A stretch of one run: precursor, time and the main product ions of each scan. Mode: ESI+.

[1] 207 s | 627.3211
627.3196 100
625.0309 9
624.0341 45
569.3205 5
569.2822 2
542.0078 3

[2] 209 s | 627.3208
627.3231 17
625.0372 14
624.0325 100
623.0258 6
622.0254 5
542.0184 10
479.9932 5
477.9918 5

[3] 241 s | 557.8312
188.1007 37
177.1115 77
166.0907 51
144.0750 55
133.0843 100
102.0671 32
89.0598 93

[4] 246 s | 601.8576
221.1410 28
188.0997 19
177.1125 53
166.0852 23
144.0768 56
133.0852 100
124.0778 41
102.0709 20
89.0596 46

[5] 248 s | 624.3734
622.0284 100
558.0168 4
541.0081 1
540.0063 11
477.9890 5
475.9946 3
455.9863 2
415.9725 2
413.9762 1
393.9708 2

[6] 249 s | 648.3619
648.3625 100
645.8477 4
645.3656 10
188.1021 6
177.1109 10
166.0900 7
144.0739 18
133.0868 7

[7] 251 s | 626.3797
624.0320 27
623.0312 100
622.0261 3
559.0201 5
542.0039 2
541.0076 13
540.0024 3
478.9893 2
477.9933 2
476.9957 2
458.9823 1
456.9926 1
455.9832 1
394.9724 1
393.9708 2
331.9568 1

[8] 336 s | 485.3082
485.3091 100
483.2935 12

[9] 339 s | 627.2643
627.2628 58
625.0370 19
624.0341 100
623.0337 5
622.0349 4
568.2411 8
567.2421 26
560.0274 7
542.0112 9
508.2217 9
507.2219 14
447.1951 7
245.1534 7
186.1375 5
185.1320 37
131.0841 5

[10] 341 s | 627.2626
627.2654 33
625.0331 20
624.0324 100
623.0346 7
568.2487 9
567.2444 24
542.0065 5
508.2235 7
507.2203 13
479.9893 6
477.9980 6
447.2022 5
415.9697 5
245.1541 9
185.1326 12

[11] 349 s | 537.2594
477.2377 1
476.2264 4
416.2185 3
415.2131 5
282.1430 2
281.1393 5
232.1703 1
169.0540 1
147.0645 4
136.0840 5
135.0798 42
133.0639 1
129.0528 3
124.0566 5
123.0544 100
120.0878 8
119.0844 68
111.0426 2
107.0840 6
91.0548 1

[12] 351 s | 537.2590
477.2252 3
476.2240 8
416.2131 6
415.2073 6
136.0860 3
135.0795 44
129.0509 5
124.0575 5
123.0547 100
120.0890 8
119.0846 85
119.0555 3
107.0856 10

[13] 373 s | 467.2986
467.2986 100
465.2837 12

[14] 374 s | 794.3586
794.3561 100
736.3402 2
735.3383 9
734.3372 31
675.3215 3
674.3120 7
615.2981 2
614.3008 3
554.2729 4
353.2279 3
352.2233 3
293.2071 2
292.2038 7

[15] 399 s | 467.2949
467.2978 100
465.2878 7
329.2030 6

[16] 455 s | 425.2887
425.2877 100
373.2280 3
365.1912 8
355.2109 5
339.2189 4
337.2084 3
331.2128 4

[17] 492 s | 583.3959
583.3941 100
581.3866 2
580.8903 3
558.0156 3
447.2951 4
389.2504 4
175.1373 2

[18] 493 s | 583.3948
583.3937 100
581.3795 2
580.8838 3
563.3711 2
558.0172 2
506.3353 2
389.2470 3
117.0888 4

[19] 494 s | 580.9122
447.2975 69
417.2112 47
389.2519 100

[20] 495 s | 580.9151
447.3019 100
390.2614 60
389.2597 60

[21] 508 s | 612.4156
612.4152 100
609.3994 3
563.3716 2
448.2976 2
447.2901 2
389.2479 4
117.0909 2

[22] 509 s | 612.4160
612.4141 100
609.3821 2
505.3330 4
447.2947 2

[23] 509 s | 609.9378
609.3643 100

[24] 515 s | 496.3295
496.3288 12
494.5670 100

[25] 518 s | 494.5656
494.5664 100
341.3063 7
202.9614 9
186.9466 28
184.9473 34
168.9844 5

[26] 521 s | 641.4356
641.4353 100
505.3322 2
447.2876 3
389.2524 4

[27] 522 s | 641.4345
641.4339 100
389.2508 4
311.2977 3

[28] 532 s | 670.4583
670.4550 100
389.2382 3
311.2939 4

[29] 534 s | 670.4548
670.4562 100
505.3365 5
311.2984 4

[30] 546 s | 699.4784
699.4792 100
401.3529 5
384.3264 8

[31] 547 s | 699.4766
699.4801 100
621.4168 5
563.3791 5
447.2926 5
384.3376 10

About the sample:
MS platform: impact
This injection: run type: blank; method: C18 RP-UHPLC, Bruker Maxis Impact, positive mode LC-MS/MS
Keywords: GNPS, Metabolomics, mus musculus
MassIVE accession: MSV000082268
